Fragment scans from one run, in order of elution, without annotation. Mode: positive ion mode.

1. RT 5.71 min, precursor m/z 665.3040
{"peak_mz": [221.1357, 287.1527, 330.1451, 337.1053, 338.1073, 351.1204, 352.1234, 353.1319, 361.0663, 530.8147, 597.6286, 649.3618, 662.4015],
 "intensity": [5, 4, 5, 88, 15, 100, 24, 5, 4, 5, 4, 4, 4]}

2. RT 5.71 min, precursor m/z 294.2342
{"peak_mz": [112.0352, 113.0491, 127.0748, 149.0881, 155.1024, 177.1258, 183.1768, 207.1462, 222.1213, 237.1410, 237.2206, 247.2051, 248.0812, 257.1978, 274.1538, 277.1874, 277.2186, 292.1982],
 "intensity": [100, 78, 59, 61, 95, 59, 68, 54, 59, 71, 54, 54, 63, 59, 61, 85, 90, 66]}

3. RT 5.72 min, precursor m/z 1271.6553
{"peak_mz": [167.0842, 171.1173, 219.1150, 233.1320, 469.2726, 650.3491, 911.4066, 971.4354, 1031.4440, 1032.4662, 1091.4650, 1093.4706, 1151.4873, 1152.5109, 1153.4929, 1211.5055, 1212.5128, 1267.5826],
 "intensity": [35, 48, 49, 36, 44, 36, 44, 53, 67, 44, 94, 34, 70, 82, 41, 100, 75, 32]}

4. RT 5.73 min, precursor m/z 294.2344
{"peak_mz": [93.0708, 106.0641, 107.0842, 109.1037, 111.0477, 112.0388, 161.1297, 165.1291, 188.9723, 215.1805, 241.1132, 241.1348, 255.1548, 255.2406, 257.1946, 273.0850, 274.1440, 276.2019],
 "intensity": [100, 96, 88, 88, 92, 80, 80, 92, 84, 88, 80, 92, 96, 84, 80, 92, 80, 80]}

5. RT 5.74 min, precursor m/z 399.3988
{"peak_mz": [296.2948, 297.2977],
 "intensity": [100, 12]}

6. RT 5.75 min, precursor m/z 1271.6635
{"peak_mz": [147.0776, 303.1711, 329.1885, 533.2499, 852.3822, 911.4107, 971.4234, 1031.4509, 1091.4663, 1092.4777, 1093.4734, 1151.4954, 1152.4921, 1211.5117, 1212.5139, 1213.4987, 1267.5925, 1268.5969],
 "intensity": [25, 23, 23, 24, 28, 44, 35, 43, 73, 41, 27, 100, 46, 68, 54, 35, 59, 31]}

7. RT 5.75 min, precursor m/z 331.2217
{"peak_mz": [105.0334, 149.0596, 150.0625, 151.0716, 159.1221, 163.0712],
 "intensity": [11, 100, 7, 4, 4, 4]}

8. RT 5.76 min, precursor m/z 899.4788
{"peak_mz": [91.0514, 103.0553, 119.0832, 137.0947, 145.1035, 155.0865, 169.1140, 211.1514, 241.1038, 395.7685, 419.2220, 539.2722, 539.3779, 583.3666, 599.2880, 745.7328, 850.3447, 896.4451],
 "intensity": [81, 62, 60, 57, 60, 89, 70, 85, 62, 55, 68, 100, 55, 74, 68, 57, 57, 57]}

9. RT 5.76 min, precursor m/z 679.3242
{"peak_mz": [337.1042, 338.1060, 365.1355, 366.1386, 367.1416],
 "intensity": [40, 9, 100, 14, 5]}

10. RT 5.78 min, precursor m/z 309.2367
{"peak_mz": [108.0161, 135.0814, 140.1142, 151.0389, 153.0890, 154.0913, 163.0735, 165.0908, 179.1052, 205.1565, 209.0879, 245.1913, 263.2010, 282.1179, 291.1957, 292.2001, 295.2269, 307.0951],
 "intensity": [9, 7, 8, 8, 11, 7, 15, 24, 12, 8, 9, 15, 27, 8, 100, 19, 8, 21]}

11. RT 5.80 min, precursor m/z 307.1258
{"peak_mz": [105.0352, 123.0549, 127.0747, 153.0899, 161.1346, 163.0749, 165.0898, 171.1033, 177.1274, 192.1448, 219.1414, 221.1592, 245.1876, 263.2021, 289.1721, 291.1953, 292.1984, 294.1280],
 "intensity": [15, 13, 11, 23, 18, 84, 28, 15, 12, 11, 11, 11, 20, 28, 11, 100, 15, 12]}

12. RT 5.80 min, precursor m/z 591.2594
{"peak_mz": [119.0823, 207.0803, 227.1360, 274.1800, 303.2366, 307.0946, 308.0969, 331.1934, 336.6830, 337.0979, 372.0667, 401.2176, 413.1486, 433.7091, 450.7500, 503.3161, 588.3665, 589.3388],
 "intensity": [9, 9, 9, 8, 8, 100, 35, 9, 10, 13, 8, 8, 9, 8, 10, 10, 12, 9]}

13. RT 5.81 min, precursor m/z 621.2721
{"peak_mz": [121.1020, 141.1161, 160.1217, 192.0622, 209.1184, 325.1713, 337.1033, 338.1071, 339.1835, 363.2492, 365.1396, 400.2545, 403.2552, 413.1809, 445.2122, 592.3809, 592.7294, 611.8851],
 "intensity": [8, 8, 8, 7, 11, 7, 100, 12, 7, 7, 10, 7, 7, 7, 7, 7, 7, 8]}

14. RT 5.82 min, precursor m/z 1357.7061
{"peak_mz": [354.1930, 453.2605, 735.3740, 997.4431, 1059.4825, 1118.4883, 1177.5096, 1178.5062, 1237.5134, 1238.5234, 1242.5161, 1297.5364, 1298.5503, 1299.5580, 1302.5885, 1352.6074, 1354.6044, 1355.5996],
 "intensity": [26, 19, 29, 20, 30, 24, 41, 38, 43, 56, 19, 100, 36, 24, 17, 22, 29, 21]}

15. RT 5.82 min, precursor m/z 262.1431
{"peak_mz": [97.9649, 101.9521, 131.0862, 149.1365, 199.0570, 221.1502, 222.2840, 223.0643, 227.0880, 236.0032, 237.0979, 243.2106, 244.2162, 260.0976],
 "intensity": [85, 93, 74, 100, 74, 78, 81, 74, 70, 78, 85, 78, 70, 78]}

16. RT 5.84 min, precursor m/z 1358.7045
{"peak_mz": [129.0680, 155.0852, 247.1579, 259.1492, 408.0800, 436.2754, 615.3414, 1057.4570, 1117.4672, 1118.4911, 1177.4968, 1178.4960, 1237.5253, 1238.5284, 1239.5626, 1297.5480, 1298.5518, 1299.5464],
 "intensity": [26, 19, 22, 28, 20, 29, 19, 56, 34, 22, 64, 33, 100, 45, 29, 65, 83, 55]}

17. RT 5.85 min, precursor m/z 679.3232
{"peak_mz": [278.1577, 337.1042, 338.1065, 365.1343, 365.1858, 366.1408, 432.0334, 515.3539],
 "intensity": [4, 47, 13, 100, 5, 22, 4, 4]}

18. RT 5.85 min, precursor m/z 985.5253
{"peak_mz": [117.0688, 145.0966, 147.1159, 195.1106, 206.1084, 219.1128, 247.1390, 363.2278, 423.2583, 565.2737, 625.3005, 626.3043, 671.4508, 686.3226, 745.3428, 806.3757, 865.4146, 983.3879],
 "intensity": [79, 69, 79, 62, 72, 74, 67, 98, 64, 100, 97, 64, 59, 84, 88, 60, 100, 57]}

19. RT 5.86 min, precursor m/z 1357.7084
{"peak_mz": [219.1087, 256.2893, 355.1887, 675.3503, 676.3412, 997.4121, 1057.4563, 1117.4799, 1118.4939, 1177.4893, 1178.5051, 1179.5094, 1237.5134, 1238.5262, 1239.5251, 1297.5486, 1298.5516, 1299.5619],
 "intensity": [27, 21, 22, 33, 30, 31, 44, 52, 32, 50, 40, 24, 69, 66, 40, 100, 89, 30]}

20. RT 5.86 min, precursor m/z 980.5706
{"peak_mz": [115.0489, 121.9698, 137.0958, 159.1174, 193.1005, 195.1189, 205.1012, 236.1496, 248.1559, 249.1591, 303.2117, 363.2273, 364.2346, 565.2775, 625.2941, 805.3588, 903.4257, 904.4167],
 "intensity": [26, 27, 53, 30, 51, 28, 62, 39, 38, 33, 53, 52, 29, 40, 33, 50, 100, 42]}

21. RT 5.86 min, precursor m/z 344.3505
{"peak_mz": [105.0331, 105.0772, 106.0370, 152.9997, 163.0749, 164.0796, 165.0776, 179.0374, 189.0375, 222.9869, 233.1801, 245.0680, 248.0838, 258.1291, 264.2436, 280.2405],
 "intensity": [30, 5, 7, 4, 100, 11, 4, 4, 5, 5, 6, 4, 5, 4, 4, 5]}

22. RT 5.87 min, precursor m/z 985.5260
{"peak_mz": [115.0554, 129.0666, 145.0998, 167.0830, 169.1029, 219.1197, 227.1343, 247.1441, 261.1655, 275.1848, 303.2139, 337.0951, 363.2354, 581.3079, 686.3282, 805.3647, 905.4218, 981.5727],
 "intensity": [51, 58, 51, 49, 51, 70, 49, 48, 55, 61, 100, 48, 41, 81, 70, 64, 46, 45]}

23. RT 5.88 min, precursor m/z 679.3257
{"peak_mz": [119.0858, 128.0671, 270.1618, 337.1046, 338.1105, 339.1094, 343.0309, 365.1356, 366.1402, 367.1461, 369.7192, 488.2207, 519.7686, 579.3824],
 "intensity": [4, 4, 4, 72, 12, 6, 4, 100, 33, 6, 4, 4, 4, 4]}

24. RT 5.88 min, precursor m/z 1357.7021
{"peak_mz": [229.1057, 268.1232, 435.2617, 495.2996, 877.3980, 1057.4709, 1058.4764, 1117.4922, 1178.5035, 1179.4957, 1237.5309, 1238.5291, 1239.5342, 1297.5413, 1298.5431, 1299.5446, 1353.6061, 1355.5337],
 "intensity": [43, 29, 30, 35, 39, 58, 32, 38, 48, 30, 87, 100, 30, 68, 81, 75, 37, 35]}

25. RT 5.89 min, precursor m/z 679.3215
{"peak_mz": [337.1054, 338.1084, 365.1358, 366.1393, 367.1426],
 "intensity": [100, 23, 70, 29, 5]}

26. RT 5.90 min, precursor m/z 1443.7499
{"peak_mz": [165.0932, 225.1359, 228.1499, 338.2023, 701.3659, 761.4017, 762.3895, 780.0019, 1023.4489, 1263.5490, 1323.5715, 1324.5862, 1325.5737, 1377.6302, 1383.5763, 1384.5891, 1385.5635, 1386.5690],
 "intensity": [35, 50, 37, 32, 43, 34, 40, 32, 46, 69, 54, 43, 35, 34, 69, 100, 40, 54]}

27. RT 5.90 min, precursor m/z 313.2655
{"peak_mz": [97.0697, 105.0325, 106.0367, 106.0860, 125.0545, 149.0604, 149.0977, 150.0640, 151.0682, 160.1141, 167.0719, 185.0787, 255.2298, 275.2027, 279.2300, 293.2046, 297.2458, 311.1396],
 "intensity": [5, 30, 9, 11, 5, 100, 6, 16, 5, 5, 5, 5, 8, 5, 10, 5, 6, 5]}

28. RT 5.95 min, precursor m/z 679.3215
{"peak_mz": [337.1054, 338.1077, 365.1359, 366.1392, 367.1433],
 "intensity": [100, 17, 69, 16, 5]}

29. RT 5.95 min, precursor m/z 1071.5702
{"peak_mz": [129.0692, 185.1327, 205.0981, 213.1580, 233.1326, 237.1652, 287.1794, 311.2025, 317.2076, 389.2521, 509.2944, 651.3113, 711.3328, 712.3461, 771.3510, 951.4255, 952.4330, 1069.4698],
 "intensity": [66, 50, 43, 41, 51, 52, 43, 41, 43, 100, 45, 61, 65, 43, 51, 84, 49, 44]}

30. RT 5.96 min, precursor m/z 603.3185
{"peak_mz": [122.0687, 131.0406, 133.0878, 153.9752, 205.1222, 261.1103, 262.1094, 289.1774, 293.1636, 337.1032, 365.1349, 366.1383, 367.1450, 442.1464, 477.1828, 501.3212, 519.2567, 601.3699],
 "intensity": [8, 9, 8, 8, 9, 45, 18, 8, 8, 22, 100, 36, 21, 8, 7, 8, 8, 14]}

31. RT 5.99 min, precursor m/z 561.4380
{"peak_mz": [95.0858, 124.0813, 141.0901, 147.0836, 165.0880, 175.1484, 187.1427, 233.1981, 249.1563, 345.1974, 442.3055, 451.2203, 497.8048, 552.8649, 553.3703, 553.8833, 555.3522, 559.3183],
 "intensity": [44, 47, 42, 100, 66, 41, 44, 41, 41, 44, 42, 58, 46, 88, 68, 69, 59, 75]}

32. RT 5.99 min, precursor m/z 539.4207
{"peak_mz": [121.0664, 165.0944, 177.1101, 233.1908, 296.0678, 337.0970, 355.2153, 363.1717, 407.2041, 474.7997, 495.2440, 497.2922, 505.2912, 530.8573, 530.9517, 531.3575, 533.3282, 533.8389],
 "intensity": [31, 20, 18, 26, 29, 24, 22, 19, 24, 40, 18, 18, 17, 100, 19, 42, 27, 22]}

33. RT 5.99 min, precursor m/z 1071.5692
{"peak_mz": [91.0506, 129.0674, 169.1028, 192.0979, 196.2508, 389.2474, 449.2639, 463.2751, 531.2756, 645.2387, 764.6362, 771.3659, 772.3565, 773.3778, 951.4318, 952.4174, 1067.6730, 1068.4995],
 "intensity": [45, 73, 51, 51, 47, 100, 65, 47, 60, 47, 47, 47, 73, 49, 55, 51, 71, 58]}

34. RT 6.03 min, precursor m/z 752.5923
{"peak_mz": [121.0625, 133.0839, 143.0926, 147.0792, 200.1074, 213.0679, 233.1910, 242.0398, 321.2357, 353.2243, 385.1960, 393.0120, 435.2959, 570.3490, 572.7065, 721.2971, 735.4837, 736.4920],
 "intensity": [25, 48, 25, 44, 25, 26, 31, 26, 36, 24, 25, 24, 26, 24, 28, 28, 100, 32]}

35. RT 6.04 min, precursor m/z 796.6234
{"peak_mz": [111.0768, 118.0776, 119.0431, 133.0840, 151.0753, 163.1141, 209.0273, 287.1758, 305.0566, 354.2002, 365.1375, 554.2540, 615.2874, 625.3294, 779.5273, 780.5119, 793.5355, 794.3086],
 "intensity": [53, 89, 62, 100, 56, 60, 53, 53, 53, 56, 78, 58, 60, 53, 67, 64, 58, 60]}

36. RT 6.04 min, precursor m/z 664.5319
{"peak_mz": [105.0323, 121.0713, 121.1019, 133.0853, 160.9906, 209.1135, 219.1223, 233.1900, 239.1564, 277.2159, 318.1962, 362.1280, 365.1337, 366.1374, 385.1190, 427.0953, 647.4375, 648.4432],
 "intensity": [27, 18, 22, 24, 20, 27, 18, 20, 18, 18, 24, 32, 43, 19, 22, 20, 100, 56]}

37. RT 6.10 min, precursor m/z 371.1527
{"peak_mz": [98.0514, 105.0333, 106.0374, 109.1055, 153.9899, 163.0758, 164.0764, 191.0076, 206.9999, 234.9962, 253.0183, 255.0273, 293.0433, 296.0263, 309.0946, 310.0893, 353.2679, 368.1443],
 "intensity": [6, 100, 11, 7, 7, 75, 11, 8, 5, 5, 7, 5, 13, 6, 11, 8, 8, 8]}

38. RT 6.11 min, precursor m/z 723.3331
{"peak_mz": [381.1092, 382.1127, 383.1063],
 "intensity": [100, 29, 13]}

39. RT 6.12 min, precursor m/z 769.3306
{"peak_mz": [105.0356, 106.0425, 141.8396, 160.9921, 163.0757, 179.0010, 197.0109, 215.0202, 377.2151, 399.1100, 400.1227, 421.2373, 424.0903, 424.2377, 427.1057, 428.1076, 429.1100, 445.1178],
 "intensity": [9, 6, 5, 8, 6, 7, 6, 11, 6, 6, 8, 8, 6, 8, 100, 34, 7, 34]}

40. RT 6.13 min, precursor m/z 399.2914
{"peak_mz": [98.9841, 101.0973, 105.0347, 143.0094, 156.0944, 163.0767, 199.0723, 200.0782, 225.0852, 228.1049, 245.9999, 255.1258, 271.1629, 299.1632, 300.1653, 311.0554, 329.2099, 343.1875],
 "intensity": [8, 8, 7, 12, 7, 71, 100, 12, 7, 10, 7, 7, 8, 58, 26, 8, 7, 8]}

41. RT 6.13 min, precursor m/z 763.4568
{"peak_mz": [146.9826, 197.0072, 221.0528, 321.1451, 365.1357, 421.2318, 422.2347, 423.2380, 435.0905, 438.0888, 761.2325],
 "intensity": [8, 5, 8, 7, 12, 100, 24, 6, 6, 4, 4]}

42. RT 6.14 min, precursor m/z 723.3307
{"peak_mz": [381.1094, 382.1119, 383.1132],
 "intensity": [100, 28, 11]}

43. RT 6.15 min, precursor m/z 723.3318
{"peak_mz": [163.0787, 211.1138, 292.2080, 295.2030, 331.1988, 365.1354, 367.2731, 378.1390, 381.1100, 382.1135, 383.1069, 384.1124, 407.1991, 431.8024, 507.5176, 544.1766, 621.1955],
 "intensity": [4, 4, 4, 5, 4, 6, 4, 4, 100, 24, 11, 6, 4, 5, 4, 4, 4]}

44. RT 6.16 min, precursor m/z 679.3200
{"peak_mz": [337.1051, 338.1072, 365.1363, 366.1390],
 "intensity": [40, 8, 100, 26]}

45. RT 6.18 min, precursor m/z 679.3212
{"peak_mz": [337.1043, 338.1068, 365.1359, 366.1403, 367.1439],
 "intensity": [42, 12, 100, 22, 5]}

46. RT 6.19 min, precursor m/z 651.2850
{"peak_mz": [111.9798, 298.1960, 315.1431, 335.1648, 337.1039, 337.2064, 338.1052, 366.1403, 369.1614, 614.4005],
 "intensity": [5, 5, 4, 4, 100, 13, 26, 5, 5, 6]}

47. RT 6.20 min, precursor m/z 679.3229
{"peak_mz": [337.1049, 338.1070, 365.1372, 366.1396, 367.1436, 368.1487],
 "intensity": [35, 9, 100, 22, 8, 5]}

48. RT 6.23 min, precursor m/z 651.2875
{"peak_mz": [127.0343, 154.0062, 165.9731, 224.2090, 238.1430, 305.1819, 319.1902, 335.1223, 337.1040, 337.1633, 337.2116, 338.1074, 339.1119, 365.1377, 444.2309, 600.4065, 649.3873, 649.4525],
 "intensity": [4, 4, 4, 5, 5, 4, 13, 6, 100, 5, 7, 29, 6, 12, 5, 4, 5, 6]}

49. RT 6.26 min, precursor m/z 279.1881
{"peak_mz": [119.0844, 121.0279, 122.0314, 147.1160, 149.0236, 150.0249, 151.0293, 167.0296, 167.1739, 175.1536, 203.1779, 213.9134, 219.2061, 239.1309],
 "intensity": [5, 11, 4, 7, 100, 15, 5, 4, 4, 5, 4, 5, 5, 6]}

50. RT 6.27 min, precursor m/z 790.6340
{"peak_mz": [105.0712, 107.0491, 227.2009, 228.2011, 239.0612, 243.1455, 330.2098, 357.2566, 462.1075, 580.2444, 668.3087, 673.2107, 697.3067, 754.7776, 773.5311, 787.4152, 788.5404, 788.5881],
 "intensity": [10, 11, 100, 24, 10, 11, 11, 12, 13, 12, 11, 11, 11, 12, 19, 13, 14, 15]}

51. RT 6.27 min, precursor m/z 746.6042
{"peak_mz": [115.0576, 123.1161, 133.0970, 149.0661, 177.1114, 227.2005, 228.1996, 352.0373, 365.1841, 397.2449, 403.2973, 447.1480, 467.2848, 727.5478, 729.5029, 730.4930, 744.5351],
 "intensity": [4, 4, 5, 4, 6, 100, 17, 4, 4, 4, 5, 4, 4, 5, 21, 18, 5]}

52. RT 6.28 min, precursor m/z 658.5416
{"peak_mz": [133.0845, 177.1080, 227.2006, 228.2060, 229.2082, 253.0766, 271.0885, 309.1927, 381.1035, 398.1122, 641.4467, 642.4543, 643.4615, 656.5005],
 "intensity": [6, 5, 100, 21, 6, 6, 5, 5, 6, 10, 24, 11, 5, 5]}

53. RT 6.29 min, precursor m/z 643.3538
{"peak_mz": [227.1998, 365.1363, 366.1396, 367.1423, 381.1239],
 "intensity": [21, 100, 22, 5, 8]}

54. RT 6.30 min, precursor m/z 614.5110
{"peak_mz": [227.2010, 228.2029, 337.1061, 338.1078, 359.2790, 597.4207, 598.4214],
 "intensity": [100, 20, 90, 21, 6, 23, 13]}

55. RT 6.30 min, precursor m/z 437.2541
{"peak_mz": [204.9785, 222.9931, 235.0634, 260.0751, 261.0446, 270.1063, 271.0828, 272.0835, 277.0945, 296.1693, 297.0661, 298.0696, 301.1378, 307.1436, 317.1758, 353.1237, 403.1072, 427.0601],
 "intensity": [85, 65, 100, 49, 69, 65, 65, 55, 56, 80, 96, 60, 49, 62, 53, 65, 51, 55]}

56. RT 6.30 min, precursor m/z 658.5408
{"peak_mz": [149.0248, 217.0547, 227.1990, 228.2053, 253.0770, 262.0507, 271.0849, 365.1369, 380.1015, 381.1166, 383.2012, 398.1095, 399.1151, 619.3962, 639.4538, 641.4443, 642.4474, 643.4362],
 "intensity": [12, 20, 100, 34, 25, 14, 20, 20, 22, 18, 21, 49, 14, 14, 14, 45, 17, 17]}

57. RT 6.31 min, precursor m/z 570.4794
{"peak_mz": [133.0866, 149.0233, 221.1387, 227.2010, 228.2038, 279.1585, 301.1360, 359.2749, 553.3925, 554.3968],
 "intensity": [5, 20, 5, 100, 17, 11, 4, 5, 35, 11]}

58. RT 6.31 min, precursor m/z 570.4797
{"peak_mz": [133.0864, 149.0225, 177.1145, 227.2007, 228.2027, 243.1516, 553.3964, 554.3981],
 "intensity": [4, 8, 7, 100, 23, 5, 28, 19]}

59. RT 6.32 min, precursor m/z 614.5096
{"peak_mz": [109.1243, 127.0746, 133.0862, 207.8075, 227.2011, 285.1748, 301.1412, 331.2293, 335.2288, 337.1053, 338.1083, 430.2543, 458.8096, 581.4039, 595.4158, 597.4250, 598.4174, 612.4843],
 "intensity": [5, 5, 6, 7, 40, 5, 6, 5, 6, 100, 26, 5, 7, 5, 9, 6, 7, 10]}

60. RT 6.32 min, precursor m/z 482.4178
{"peak_mz": [133.0824, 177.1109, 221.1394, 227.2000, 228.2044, 229.2056, 465.3417, 466.3441],
 "intensity": [4, 5, 6, 100, 21, 4, 22, 9]}

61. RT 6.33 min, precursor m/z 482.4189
{"peak_mz": [133.0830, 141.1152, 177.1124, 210.1191, 227.2003, 228.2037, 229.2072, 247.2018, 283.1759, 420.2386, 463.3597, 465.3409, 466.3435, 480.3911],
 "intensity": [8, 11, 9, 6, 100, 19, 5, 5, 8, 5, 10, 30, 7, 5]}

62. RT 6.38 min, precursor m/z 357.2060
{"peak_mz": [105.0333, 119.0482, 127.0231, 163.0756, 164.0833, 177.0909, 178.0883, 217.0742, 236.1468, 297.2492, 319.2213, 336.6537, 338.3451, 339.2158, 355.1147, 355.2377, 355.2843, 357.2040],
 "intensity": [38, 14, 4, 100, 6, 14, 5, 5, 6, 5, 5, 5, 6, 9, 8, 5, 10, 6]}

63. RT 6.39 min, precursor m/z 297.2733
{"peak_mz": [95.0899, 111.1335, 123.1167, 135.1172, 141.1281, 169.1575, 170.1621, 183.1379, 184.1409, 195.1367, 201.1636, 251.2371, 252.2377, 257.2457, 261.2168, 277.2104, 279.2334, 280.2383],
 "intensity": [5, 6, 6, 6, 7, 27, 6, 100, 21, 6, 4, 68, 19, 6, 8, 5, 17, 7]}

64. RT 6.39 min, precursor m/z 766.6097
{"peak_mz": [107.0470, 121.1015, 149.0953, 156.0745, 175.1076, 211.1357, 247.2055, 248.2082, 309.1927, 348.7661, 353.2135, 365.1297, 419.2162, 678.9387, 741.4604, 749.5015, 750.5172, 762.3455],
 "intensity": [24, 33, 26, 28, 24, 28, 51, 26, 27, 33, 30, 28, 26, 27, 26, 100, 28, 30]}

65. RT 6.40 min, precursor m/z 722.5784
{"peak_mz": [133.0873, 214.1171, 247.2002, 265.1633, 292.2466, 365.1342, 366.1412, 367.1373, 379.1502, 380.1566, 558.2638, 618.7846, 677.2924, 705.4820, 706.4917, 707.4763, 719.3958, 720.3210],
 "intensity": [14, 14, 18, 14, 18, 56, 17, 17, 100, 25, 14, 20, 15, 43, 17, 14, 15, 15]}

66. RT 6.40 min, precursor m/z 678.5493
{"peak_mz": [121.0658, 159.0793, 291.2336, 337.1037, 338.1082, 353.2098, 365.1354, 366.1407, 597.3281, 661.4463, 662.4494],
 "intensity": [5, 4, 4, 69, 26, 4, 100, 18, 5, 5, 5]}

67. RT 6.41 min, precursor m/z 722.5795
{"peak_mz": [121.0648, 133.0820, 155.1073, 175.0929, 177.1125, 215.0238, 247.2057, 291.2232, 360.2732, 365.1364, 366.1379, 379.1505, 380.1562, 381.1112, 507.0340, 705.4722, 706.4834, 719.4225],
 "intensity": [16, 16, 12, 11, 14, 12, 22, 14, 11, 54, 21, 100, 23, 18, 11, 70, 15, 12]}

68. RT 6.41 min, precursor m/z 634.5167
{"peak_mz": [107.0882, 116.0600, 121.0639, 133.0890, 145.1022, 177.1106, 227.8077, 247.2049, 337.1031, 338.1025, 357.8545, 470.2465, 515.1649, 529.3816, 553.3001, 617.4234, 618.4305, 619.4250],
 "intensity": [19, 19, 42, 24, 18, 29, 19, 27, 61, 24, 19, 20, 20, 23, 24, 100, 35, 27]}

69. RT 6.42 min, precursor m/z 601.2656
{"peak_mz": [94.0650, 124.0803, 133.0879, 150.0641, 177.1103, 178.1396, 261.1130, 268.0681, 320.7658, 365.1360, 366.1448, 370.7486, 386.7862, 457.6905, 503.3200, 506.7744, 541.2402, 596.4003],
 "intensity": [26, 27, 63, 26, 41, 25, 66, 30, 26, 100, 53, 33, 25, 28, 40, 26, 26, 52]}

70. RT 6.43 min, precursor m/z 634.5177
{"peak_mz": [117.0678, 121.0648, 133.0876, 149.0958, 165.0923, 265.1669, 291.2276, 335.2567, 336.2616, 336.8069, 337.1039, 338.0999, 451.8733, 485.3434, 491.2846, 615.4605, 617.4273, 618.4297],
 "intensity": [10, 19, 40, 10, 15, 16, 22, 14, 13, 11, 30, 15, 11, 14, 13, 11, 100, 29]}

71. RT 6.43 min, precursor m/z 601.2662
{"peak_mz": [105.0340, 133.0837, 166.0858, 188.1095, 221.1189, 261.1111, 291.1078, 341.2033, 365.1364, 366.1355, 369.9832, 398.2481, 494.8061, 502.8256, 585.5341, 593.9157, 597.3802, 599.2379],
 "intensity": [20, 20, 22, 25, 21, 69, 19, 19, 100, 46, 24, 18, 21, 29, 19, 32, 20, 26]}

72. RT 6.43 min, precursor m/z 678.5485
{"peak_mz": [121.0628, 133.0897, 177.1127, 337.1060, 338.1097, 365.1357, 366.1414, 661.4483, 662.4557],
 "intensity": [5, 5, 4, 56, 10, 100, 21, 9, 5]}

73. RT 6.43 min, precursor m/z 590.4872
{"peak_mz": [93.0726, 133.0847, 155.1048, 177.1126, 224.1584, 237.1561, 257.1656, 265.1663, 291.2289, 295.7634, 312.2451, 335.2529, 336.2562, 379.1479, 448.2601, 474.2039, 573.4033, 574.4016],
 "intensity": [10, 12, 10, 15, 10, 11, 10, 10, 12, 9, 10, 12, 10, 10, 17, 11, 100, 21]}

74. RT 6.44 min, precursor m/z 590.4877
{"peak_mz": [97.0539, 121.0662, 133.0849, 165.0912, 175.0997, 177.1100, 188.1002, 221.1363, 244.1571, 291.2302, 317.2430, 326.7648, 335.2605, 447.2571, 573.3984, 574.3992, 580.0095, 587.3661],
 "intensity": [6, 12, 17, 10, 6, 34, 9, 26, 6, 24, 7, 7, 12, 18, 100, 42, 6, 10]}

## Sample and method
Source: Homo sapiens
Mass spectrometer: maXis
Preparation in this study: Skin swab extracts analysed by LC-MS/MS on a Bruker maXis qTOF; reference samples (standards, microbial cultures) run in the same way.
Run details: material: skin swab
Data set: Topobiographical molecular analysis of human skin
